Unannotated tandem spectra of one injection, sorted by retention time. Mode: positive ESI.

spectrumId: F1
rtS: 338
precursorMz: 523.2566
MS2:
- 125.094=22
- 153.130=23
- 167.145=19
- 171.132=24
- 245.188=18
- 323.163=17
- 381.251=22
- 475.224=20
- 499.837=26
- 521.342=31
- 523.256=999
$$$$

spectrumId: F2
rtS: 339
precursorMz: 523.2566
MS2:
- 129.053=15
- 170.999=14
- 181.165=10
- 188.072=13
- 215.008=10
- 261.124=14
- 286.219=13
- 310.862=18
- 445.402=12
- 476.378=9
- 485.001=11
- 508.181=10
- 521.358=14
- 523.255=999
$$$$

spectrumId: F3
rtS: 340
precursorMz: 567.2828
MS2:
- 137.133=64
- 142.994=76
- 166.092=66
- 197.044=53
- 270.188=61
- 272.193=64
- 286.181=140
- 291.157=66
- 306.159=58
- 336.347=58
- 337.119=53
- 368.369=74
- 419.373=56
- 567.277=999
$$$$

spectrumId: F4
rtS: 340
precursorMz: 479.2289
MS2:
- 199.098=18
- 214.140=21
- 227.100=20
- 277.147=18
- 314.197=15
- 337.142=22
- 435.130=14
- 477.142=21
- 477.314=37
- 479.225=999
$$$$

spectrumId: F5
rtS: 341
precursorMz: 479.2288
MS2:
- 158.091=15
- 281.258=16
- 340.321=13
- 373.229=17
- 401.399=14
- 421.294=18
- 476.225=13
- 479.227=999
$$$$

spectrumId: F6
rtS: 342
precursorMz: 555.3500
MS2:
- 187.052=149
- 211.126=433
- 237.152=120
- 239.157=240
- 270.188=136
- 313.091=151
- 357.186=722
- 385.216=162
- 407.272=198
- 409.290=913
- 412.185=133
- 535.347=112
- 553.333=490
- 555.350=999
$$$$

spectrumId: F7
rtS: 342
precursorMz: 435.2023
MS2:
- 162.051=86
- 208.037=57
- 213.022=53
- 312.336=48
- 351.249=55
- 433.284=76
- 435.204=999
$$$$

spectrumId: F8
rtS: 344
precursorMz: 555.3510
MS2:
- 87.050=86
- 169.050=121
- 187.064=100
- 211.134=362
- 239.160=180
- 313.094=127
- 340.322=219
- 357.185=213
- 385.223=208
- 409.288=462
- 410.293=118
- 411.209=95
- 553.335=105
- 555.346=999
$$$$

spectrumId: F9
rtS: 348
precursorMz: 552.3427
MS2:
- 85.035=162
- 199.170=206
- 211.135=272
- 225.145=162
- 239.160=263
- 273.138=153
- 281.216=171
- 287.115=232
- 305.124=158
- 340.321=368
- 357.187=999
- 409.294=889
- 447.261=149
- 505.828=136
$$$$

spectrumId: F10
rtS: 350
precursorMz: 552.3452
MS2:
- 171.138=240
- 179.026=172
- 187.055=375
- 211.134=475
- 221.108=298
- 287.115=185
- 298.347=203
- 340.322=172
- 357.193=700
- 358.194=163
- 385.212=592
- 391.211=167
- 409.290=999
- 410.286=226
$$$$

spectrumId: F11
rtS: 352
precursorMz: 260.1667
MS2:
- 130.064=55
- 146.060=88
- 147.064=96
- 148.069=61
- 162.051=59
- 174.055=73
- 175.063=373
- 176.065=124
- 188.072=100
- 189.072=55
- 202.096=53
- 244.165=220
- 245.176=133
- 260.169=999
$$$$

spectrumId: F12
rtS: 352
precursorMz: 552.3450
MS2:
- 153.127=155
- 171.139=249
- 187.055=246
- 199.179=144
- 204.039=132
- 211.129=929
- 239.161=155
- 263.111=126
- 287.115=120
- 307.254=117
- 357.187=818
- 385.216=249
- 409.292=999
- 443.263=167
$$$$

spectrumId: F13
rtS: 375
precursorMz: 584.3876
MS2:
- 102.088=94
- 123.113=98
- 166.092=200
- 177.121=126
- 368.349=999
- 369.355=290
- 374.289=98
- 385.227=106
- 435.321=122
- 437.327=253
- 446.182=135
- 566.994=106
- 581.367=122
- 584.388=746
$$$$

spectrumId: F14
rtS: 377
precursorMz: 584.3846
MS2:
- 108.086=64
- 169.071=69
- 267.190=85
- 311.297=154
- 313.206=69
- 368.352=433
- 370.354=74
- 377.193=87
- 385.225=108
- 386.214=90
- 394.362=92
- 439.222=67
- 472.796=79
- 584.378=999
$$$$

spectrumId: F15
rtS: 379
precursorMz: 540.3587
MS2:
- 89.060=106
- 166.092=106
- 219.084=106
- 251.183=110
- 255.247=122
- 278.210=151
- 287.169=106
- 359.167=102
- 409.977=135
- 443.293=139
- 480.325=106
- 497.282=143
- 498.280=102
- 540.354=999
$$$$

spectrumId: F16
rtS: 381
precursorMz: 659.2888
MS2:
- 191.069=80
- 267.128=57
- 282.298=80
- 333.979=66
- 337.038=92
- 344.120=54
- 356.130=57
- 388.192=66
- 392.177=109
- 444.382=54
- 581.246=97
- 639.512=94
- 657.514=57
- 659.287=999
$$$$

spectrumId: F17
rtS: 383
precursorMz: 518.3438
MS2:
- 130.164=127
- 173.082=116
- 195.946=85
- 252.053=85
- 308.104=96
- 323.165=104
- 420.250=81
- 429.341=89
- 464.257=89
- 471.343=96
- 509.405=104
- 515.388=285
- 516.402=216
- 518.338=999
$$$$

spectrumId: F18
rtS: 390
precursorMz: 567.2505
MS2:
- 184.111=58
- 212.084=56
- 229.150=64
- 266.058=111
- 284.163=77
- 294.059=999
- 295.076=107
- 295.283=66
- 302.180=56
- 333.233=66
- 342.347=68
- 405.368=56
- 565.295=81
- 567.255=312
$$$$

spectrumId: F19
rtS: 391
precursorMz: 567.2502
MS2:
- 95.090=66
- 147.117=56
- 195.134=78
- 236.072=56
- 265.247=110
- 266.066=92
- 294.060=999
- 295.065=314
- 308.327=70
- 339.074=112
- 390.933=66
- 523.254=70
- 529.493=68
- 567.251=262
$$$$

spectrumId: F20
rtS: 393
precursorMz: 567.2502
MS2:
- 121.099=32
- 165.165=49
- 213.190=29
- 247.246=46
- 248.242=33
- 282.279=40
- 284.301=37
- 286.165=30
- 294.062=999
- 295.065=200
- 296.067=37
- 523.253=35
- 530.462=30
- 567.250=162
$$$$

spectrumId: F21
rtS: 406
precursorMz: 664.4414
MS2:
- 177.113=115
- 243.117=102
- 247.138=86
- 259.145=70
- 286.170=109
- 288.207=86
- 303.300=93
- 310.267=74
- 333.186=102
- 574.395=74
- 661.494=99
- 661.898=77
- 662.489=166
- 664.440=999
$$$$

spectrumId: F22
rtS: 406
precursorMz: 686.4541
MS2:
- 85.099=81
- 89.060=76
- 113.058=76
- 144.074=161
- 166.087=74
- 261.160=65
- 311.289=59
- 315.147=61
- 333.186=63
- 399.270=68
- 404.330=65
- 559.491=61
- 579.646=76
- 686.449=999
$$$$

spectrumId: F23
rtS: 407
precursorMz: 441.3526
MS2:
- 177.138=70
- 185.121=80
- 211.147=43
- 227.138=48
- 229.093=65
- 244.161=61
- 244.251=43
- 247.239=61
- 303.111=54
- 363.261=46
- 376.324=43
- 395.281=41
- 401.285=43
- 441.356=999
$$$$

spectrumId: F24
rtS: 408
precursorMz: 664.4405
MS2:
- 89.060=48
- 119.052=66
- 144.071=60
- 177.112=52
- 202.023=62
- 239.137=54
- 245.108=56
- 287.190=52
- 311.289=79
- 333.186=106
- 469.351=60
- 471.106=54
- 626.025=66
- 664.439=999
$$$$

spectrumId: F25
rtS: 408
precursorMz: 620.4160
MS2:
- 85.105=60
- 91.062=58
- 133.088=62
- 140.067=60
- 177.116=62
- 267.127=68
- 302.135=49
- 333.186=62
- 369.691=56
- 400.276=45
- 505.397=43
- 520.584=54
- 617.462=60
- 620.416=999
$$$$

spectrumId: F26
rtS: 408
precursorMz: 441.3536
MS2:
- 97.101=61
- 251.031=48
- 310.379=48
- 403.317=51
- 422.381=51
- 439.294=38
- 441.354=999
$$$$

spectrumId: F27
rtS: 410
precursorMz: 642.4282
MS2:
- 133.088=97
- 158.059=56
- 166.100=65
- 280.169=61
- 287.169=56
- 289.203=59
- 399.270=56
- 400.238=80
- 419.221=61
- 475.113=63
- 485.352=56
- 503.307=61
- 527.406=50
- 642.429=999
$$$$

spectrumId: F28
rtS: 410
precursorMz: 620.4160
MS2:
- 89.052=43
- 188.102=34
- 239.147=46
- 250.164=40
- 260.162=37
- 291.147=45
- 386.259=34
- 443.319=34
- 487.573=45
- 494.792=37
- 558.391=49
- 578.429=39
- 617.439=95
- 620.411=999
$$$$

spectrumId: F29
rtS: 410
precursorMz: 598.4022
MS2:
- 51.018=58
- 94.061=48
- 133.087=86
- 154.086=40
- 156.844=70
- 191.060=58
- 253.278=50
- 272.203=66
- 311.289=61
- 421.236=68
- 489.405=50
- 512.414=43
- 596.380=45
- 598.399=999
$$$$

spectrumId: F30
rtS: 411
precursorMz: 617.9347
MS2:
- 89.054=999
- 166.087=999
- 175.091=749
- 177.108=805
- 188.111=833
- 199.098=721
- 203.121=721
- 289.290=833
- 291.114=860
- 379.188=749
- 382.335=777
- 405.304=860
- 530.712=777
- 613.327=971
$$$$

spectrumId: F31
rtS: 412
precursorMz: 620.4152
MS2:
- 133.088=80
- 135.118=33
- 144.086=97
- 167.096=47
- 219.178=29
- 221.136=51
- 248.232=36
- 413.286=33
- 548.822=69
- 561.709=31
- 587.947=42
- 594.363=31
- 617.452=35
- 620.410=999
$$$$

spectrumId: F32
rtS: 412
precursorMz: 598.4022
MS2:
- 133.088=33
- 177.110=39
- 183.212=23
- 265.130=27
- 332.175=24
- 344.186=39
- 383.121=25
- 435.236=30
- 499.353=24
- 521.734=32
- 554.376=39
- 595.301=25
- 596.463=25
- 598.398=999
$$$$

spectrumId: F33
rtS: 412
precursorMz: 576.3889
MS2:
- 105.072=43
- 144.081=53
- 166.084=42
- 177.117=67
- 189.073=42
- 210.120=45
- 220.180=38
- 288.212=49
- 431.349=39
- 444.299=45
- 463.226=52
- 569.329=61
- 573.320=41
- 576.383=999
$$$$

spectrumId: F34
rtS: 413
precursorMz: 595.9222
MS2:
- 133.088=347
- 144.079=999
- 167.096=252
- 177.116=747
- 184.206=284
- 278.178=326
- 283.175=337
- 305.156=263
- 321.687=315
- 344.194=273
- 375.202=273
- 466.276=473
- 514.494=347
- 524.270=263
$$$$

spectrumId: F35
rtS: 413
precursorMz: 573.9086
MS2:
- 97.108=375
- 174.055=291
- 177.112=999
- 203.148=333
- 220.180=739
- 283.143=291
- 284.184=385
- 287.158=312
- 308.204=333
- 350.187=281
- 439.342=323
- 533.387=333
- 535.288=270
- 537.355=281
$$$$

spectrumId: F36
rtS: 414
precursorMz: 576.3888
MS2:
- 90.977=35
- 97.101=41
- 120.091=34
- 163.148=27
- 177.108=31
- 188.102=35
- 311.221=40
- 333.186=27
- 335.155=28
- 336.182=27
- 337.294=31
- 500.365=29
- 544.254=27
- 576.387=999
$$$$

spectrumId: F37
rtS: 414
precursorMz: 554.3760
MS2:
- 89.060=40
- 127.105=38
- 144.071=55
- 166.092=40
- 177.104=33
- 298.343=48
- 425.977=35
- 442.312=32
- 478.355=30
- 550.641=51
- 551.407=48
- 551.626=147
- 552.641=61
- 554.372=999
$$$$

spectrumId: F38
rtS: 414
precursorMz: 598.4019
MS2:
- 97.095=59
- 111.081=75
- 156.142=84
- 286.186=75
- 306.148=53
- 331.176=64
- 377.217=64
- 379.113=53
- 424.282=46
- 501.349=42
- 586.217=51
- 595.482=53
- 596.284=154
- 598.393=999
$$$$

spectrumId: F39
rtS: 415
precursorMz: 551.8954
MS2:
- 89.066=594
- 166.092=891
- 177.111=999
- 183.143=540
- 229.160=648
- 296.324=567
- 360.205=919
- 379.200=838
- 405.316=513
- 407.269=594
- 421.228=513
- 485.351=567
- 513.193=702
$$$$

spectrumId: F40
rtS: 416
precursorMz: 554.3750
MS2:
- 79.054=38
- 85.105=34
- 89.060=36
- 155.068=33
- 168.102=32
- 211.147=33
- 299.349=33
- 350.389=31
- 415.232=32
- 510.381=51
- 528.188=38
- 551.383=41
- 551.631=37
- 554.371=999
$$$$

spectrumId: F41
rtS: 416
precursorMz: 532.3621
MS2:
- 102.069=92
- 166.092=103
- 170.091=69
- 175.057=71
- 239.157=76
- 265.171=106
- 273.108=67
- 289.170=53
- 345.005=46
- 375.436=57
- 427.320=69
- 481.273=85
- 529.473=64
- 532.359=999
$$$$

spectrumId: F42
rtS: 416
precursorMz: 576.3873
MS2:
- 144.079=95
- 229.121=78
- 240.144=68
- 292.180=106
- 309.166=78
- 357.657=112
- 377.861=99
- 391.197=92
- 487.200=99
- 569.317=65
- 572.424=65
- 573.419=48
- 576.387=999
$$$$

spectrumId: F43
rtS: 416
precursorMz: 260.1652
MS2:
- 89.036=200
- 119.073=173
- 146.075=263
- 147.070=245
- 159.079=164
- 162.050=263
- 174.055=263
- 175.061=999
- 176.066=409
- 186.057=245
- 187.063=227
- 188.071=490
- 189.079=263
$$$$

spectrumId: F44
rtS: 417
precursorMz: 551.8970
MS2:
- 135.118=314
- 144.079=302
- 159.110=337
- 177.112=999
- 178.114=314
- 237.150=314
- 298.355=953
- 299.351=302
- 319.666=395
- 353.223=360
- 377.204=372
- 413.311=360
- 487.347=372
- 495.344=430
$$$$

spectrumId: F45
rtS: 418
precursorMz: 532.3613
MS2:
- 99.122=46
- 132.084=56
- 144.079=54
- 163.107=46
- 165.050=51
- 171.091=42
- 177.112=47
- 217.088=41
- 259.114=44
- 276.154=66
- 339.111=41
- 377.229=42
- 400.225=46
- 532.356=999
$$$$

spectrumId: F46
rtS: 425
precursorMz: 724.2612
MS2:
- 279.104=73
- 336.031=54
- 349.074=59
- 359.047=74
- 361.071=68
- 399.082=68
- 417.111=77
- 580.537=54
- 627.176=67
- 667.193=141
- 683.233=999
- 684.237=382
- 685.233=422
- 686.240=91
$$$$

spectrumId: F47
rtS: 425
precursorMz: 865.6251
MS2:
- 89.054=72
- 241.231=191
- 242.233=70
- 244.164=240
- 245.143=140
- 246.146=68
- 323.152=68
- 389.196=78
- 393.298=160
- 413.266=78
- 495.298=354
- 554.362=64
- 644.300=66
- 865.623=999
$$$$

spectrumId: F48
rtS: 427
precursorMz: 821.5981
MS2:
- 130.156=45
- 133.088=58
- 199.125=45
- 204.175=44
- 288.188=53
- 393.287=139
- 429.238=67
- 443.331=47
- 483.359=58
- 510.337=45
- 529.346=49
- 636.224=64
- 760.462=45
- 821.589=999
$$$$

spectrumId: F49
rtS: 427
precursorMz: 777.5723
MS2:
- 89.060=67
- 125.122=60
- 149.017=53
- 261.159=41
- 273.224=51
- 314.208=49
- 317.141=40
- 389.311=42
- 413.268=89
- 466.303=52
- 466.799=47
- 551.842=44
- 735.033=41
- 777.568=999
$$$$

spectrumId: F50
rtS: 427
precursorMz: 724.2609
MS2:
- 241.202=46
- 279.108=52
- 333.035=97
- 335.034=54
- 349.054=54
- 433.122=57
- 550.226=49
- 667.193=105
- 668.201=112
- 669.192=47
- 683.231=999
- 684.237=234
- 685.232=236
- 686.231=95
$$$$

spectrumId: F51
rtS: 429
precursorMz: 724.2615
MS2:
- 260.161=45
- 333.047=38
- 335.037=53
- 359.048=38
- 361.059=39
- 399.069=46
- 415.103=37
- 627.175=61
- 667.192=146
- 669.203=45
- 683.231=999
- 684.229=277
- 685.234=485
- 686.236=99
$$$$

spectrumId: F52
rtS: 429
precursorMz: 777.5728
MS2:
- 177.112=85
- 258.129=59
- 260.181=45
- 274.215=45
- 286.175=73
- 288.188=84
- 387.243=63
- 393.292=77
- 409.290=47
- 439.347=71
- 440.396=54
- 509.271=51
- 553.339=54
- 777.564=999
$$$$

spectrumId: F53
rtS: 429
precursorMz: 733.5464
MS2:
- 188.119=24
- 234.077=19
- 260.163=61
- 261.169=19
- 270.187=23
- 276.150=20
- 284.173=22
- 294.275=25
- 314.230=22
- 319.267=27
- 393.306=27
- 394.288=21
- 687.240=22
- 733.543=999
$$$$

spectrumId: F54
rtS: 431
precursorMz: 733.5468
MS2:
- 184.078=82
- 259.155=40
- 260.195=44
- 273.224=38
- 315.158=35
- 329.242=39
- 334.164=36
- 389.900=36
- 393.293=39
- 589.526=64
- 644.677=36
- 673.410=51
- 725.886=46
- 733.542=999
$$$$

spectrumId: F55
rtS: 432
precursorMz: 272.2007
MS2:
- 145.060=117
- 147.070=72
- 156.086=92
- 159.070=548
- 168.078=117
- 172.076=638
- 173.078=117
- 175.060=269
- 184.074=536
- 185.081=184
- 186.082=179
- 198.096=125
- 270.184=433
- 272.200=999
$$$$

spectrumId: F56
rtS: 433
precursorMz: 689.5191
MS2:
- 153.067=47
- 197.169=71
- 258.140=47
- 260.163=270
- 262.150=47
- 270.188=95
- 286.177=77
- 289.149=51
- 300.244=49
- 301.139=58
- 323.152=62
- 466.304=51
- 685.406=47
- 689.516=999
$$$$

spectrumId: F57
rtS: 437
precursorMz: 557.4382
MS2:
- 123.078=55
- 158.156=51
- 159.079=62
- 240.086=51
- 254.071=51
- 256.066=76
- 256.145=66
- 270.241=51
- 288.192=86
- 300.217=55
- 318.233=90
- 554.873=82
- 555.865=57
- 557.441=999
$$$$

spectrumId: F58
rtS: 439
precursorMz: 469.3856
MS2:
- 109.109=27
- 116.054=42
- 124.127=30
- 151.157=40
- 163.165=32
- 172.115=322
- 286.037=126
- 294.989=31
- 339.159=35
- 351.250=42
- 376.323=31
- 427.282=32
- 467.559=27
- 469.384=999
$$$$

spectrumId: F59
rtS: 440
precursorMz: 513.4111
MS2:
- 172.110=91
- 177.121=83
- 227.081=73
- 256.128=61
- 258.147=68
- 261.181=104
- 276.162=61
- 322.924=56
- 446.305=61
- 471.094=66
- 497.391=101
- 498.480=76
- 510.855=91
- 513.404=999
$$$$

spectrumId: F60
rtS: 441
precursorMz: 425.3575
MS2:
- 141.088=34
- 143.087=39
- 163.148=25
- 172.126=30
- 187.150=23
- 205.188=33
- 245.148=31
- 351.393=25
- 372.356=29
- 391.270=28
- 407.288=69
- 408.299=50
- 423.326=999
- 425.352=278
$$$$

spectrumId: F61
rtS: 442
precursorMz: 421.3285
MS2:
- 146.993=252
- 149.025=999
- 224.209=262
- 287.223=313
- 289.019=394
- 295.174=293
- 309.190=272
- 391.274=484
- 394.686=303
- 403.228=333
- 407.288=565
- 408.287=535
- 419.333=414
- 421.327=666
$$$$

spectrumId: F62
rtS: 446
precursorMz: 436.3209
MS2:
- 175.057=79
- 191.121=76
- 250.910=55
- 286.251=79
- 324.184=90
- 373.377=84
- 380.257=117
- 388.328=67
- 417.378=73
- 433.345=87
- 434.359=73
- 436.321=999
$$$$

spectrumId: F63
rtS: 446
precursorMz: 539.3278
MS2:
- 140.135=34
- 219.169=29
- 286.183=35
- 419.334=25
- 441.206=193
- 442.217=59
- 497.276=999
- 498.282=143
- 499.275=71
- 515.281=29
- 516.269=26
- 536.404=26
- 537.382=41
- 539.328=34
$$$$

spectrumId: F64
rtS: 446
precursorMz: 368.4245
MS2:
- 145.098=77
- 175.066=80
- 184.171=64
- 188.076=50
- 191.068=85
- 284.289=622
- 285.300=88
- 312.246=61
- 366.369=191
- 368.424=999
$$$$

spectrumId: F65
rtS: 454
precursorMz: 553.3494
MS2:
- 230.107=49
- 260.162=47
- 288.196=82
- 296.325=45
- 299.346=141
- 314.175=53
- 441.215=104
- 497.278=626
- 497.405=53
- 498.273=75
- 538.414=61
- 550.628=999
- 551.430=75
- 551.635=544
$$$$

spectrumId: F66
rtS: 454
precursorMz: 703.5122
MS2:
- 130.171=85
- 175.116=81
- 190.127=67
- 260.172=92
- 305.171=73
- 350.164=114
- 368.186=65
- 434.291=87
- 443.333=71
- 462.287=94
- 480.275=63
- 591.385=145
- 602.488=69
- 703.508=999
$$$$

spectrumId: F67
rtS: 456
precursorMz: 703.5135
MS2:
- 189.117=90
- 260.167=165
- 272.161=61
- 304.155=59
- 305.156=72
- 322.162=75
- 405.188=66
- 407.308=77
- 439.208=59
- 479.252=211
- 480.268=105
- 536.335=68
- 591.384=193
- 703.512=999
$$$$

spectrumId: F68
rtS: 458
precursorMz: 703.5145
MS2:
- 226.150=59
- 260.166=63
- 286.179=95
- 350.146=63
- 434.284=59
- 445.331=65
- 458.369=77
- 461.226=73
- 479.245=138
- 480.256=63
- 535.318=57
- 591.388=164
- 593.385=79
- 703.513=999
$$$$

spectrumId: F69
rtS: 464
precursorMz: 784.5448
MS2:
- 122.097=999
- 123.095=102
- 124.087=121
- 264.320=21
- 439.201=29
- 453.304=26
- 495.250=31
- 551.335=49
- 607.396=24
- 663.450=21
$$$$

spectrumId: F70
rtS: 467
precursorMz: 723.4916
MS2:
- 383.146=26
- 439.200=44
- 495.263=159
- 496.265=39
- 551.321=71
- 552.320=60
- 607.391=54
- 608.387=79
- 609.391=20
- 663.452=23
- 685.430=999
- 686.436=140
$$$$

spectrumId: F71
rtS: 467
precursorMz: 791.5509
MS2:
- 123.098=81
- 124.090=63
- 128.149=68
- 129.101=999
- 130.100=78
- 130.161=694
- 131.113=70
- 456.974=60
- 497.287=55
- 551.355=55
- 552.327=57
- 553.337=102
- 664.470=68
$$$$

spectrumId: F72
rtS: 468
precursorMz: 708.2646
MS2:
- 317.029=120
- 333.038=78
- 383.084=177
- 385.076=77
- 461.059=84
- 495.260=83
- 651.196=155
- 653.201=112
- 667.230=999
- 668.239=297
- 669.231=545
- 670.236=118
- 671.211=102
- 685.246=135
$$$$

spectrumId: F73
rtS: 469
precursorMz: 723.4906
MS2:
- 439.200=53
- 495.264=101
- 496.261=29
- 551.328=118
- 607.387=76
- 608.399=26
- 663.443=48
- 685.429=999
- 686.436=191
- 703.442=23
$$$$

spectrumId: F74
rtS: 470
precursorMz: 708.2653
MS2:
- 317.033=82
- 383.082=52
- 385.080=68
- 417.118=80
- 433.124=61
- 435.118=90
- 651.207=157
- 667.236=999
- 668.243=235
- 669.232=475
- 670.240=123
- 671.215=57
- 685.251=79
- 687.234=68
$$$$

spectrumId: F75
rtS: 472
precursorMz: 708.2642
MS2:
- 317.045=228
- 333.035=123
- 439.191=107
- 495.267=102
- 551.331=181
- 595.152=107
- 607.401=225
- 608.390=110
- 651.213=151
- 652.199=115
- 667.235=999
- 668.238=469
- 669.233=678
- 670.232=167
$$$$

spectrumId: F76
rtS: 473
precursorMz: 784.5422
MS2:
- 116.101=25
- 122.097=999
- 123.098=109
- 124.085=234
- 177.155=39
- 289.193=42
- 328.110=24
- 392.081=28
- 399.232=21
- 495.261=26
- 551.368=32
- 552.353=24
- 554.302=21
- 607.402=28
$$$$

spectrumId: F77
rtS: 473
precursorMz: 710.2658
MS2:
- 301.024=129
- 383.085=224
- 415.096=108
- 433.123=156
- 435.118=108
- 495.271=148
- 551.330=135
- 608.396=118
- 652.201=118
- 663.466=105
- 667.239=999
- 668.247=304
- 669.236=522
- 686.243=129
$$$$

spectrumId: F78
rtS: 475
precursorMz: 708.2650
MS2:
- 260.169=97
- 301.021=97
- 383.132=107
- 415.113=222
- 416.092=113
- 433.124=104
- 495.267=174
- 551.324=158
- 592.347=110
- 607.392=137
- 667.238=999
- 668.256=213
- 669.230=369
- 670.233=186
$$$$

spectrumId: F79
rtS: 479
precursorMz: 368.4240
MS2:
- 281.089=47
- 297.095=61
- 368.425=999
$$$$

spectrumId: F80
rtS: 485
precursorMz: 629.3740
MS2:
- 204.085=49
- 270.178=66
- 308.294=49
- 345.196=41
- 470.347=54
- 563.468=39
- 626.544=36
- 627.319=62
- 629.373=999
$$$$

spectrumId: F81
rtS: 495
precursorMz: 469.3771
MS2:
- 97.102=84
- 116.053=114
- 143.086=68
- 150.969=124
- 172.115=999
- 173.116=133
- 204.076=114
- 219.179=80
- 286.037=80
- 287.175=99
- 422.369=84
- 423.365=62
- 467.382=90
- 469.381=105
$$$$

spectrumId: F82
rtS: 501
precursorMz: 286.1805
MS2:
- 116.046=87
- 146.057=214
- 147.067=144
- 160.068=90
- 174.056=255
- 175.065=999
- 178.114=95
- 186.057=874
- 187.053=280
- 188.071=274
- 198.095=114
- 200.070=90
- 202.089=144
- 270.187=152
$$$$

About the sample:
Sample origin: Pseudomonas aeruginosa
Instrument: microTOF LC
Strain: PA14
Extract: ethyl acetate/methanol
Genotype: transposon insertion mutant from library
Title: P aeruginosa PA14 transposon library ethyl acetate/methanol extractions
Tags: proteomics
Repository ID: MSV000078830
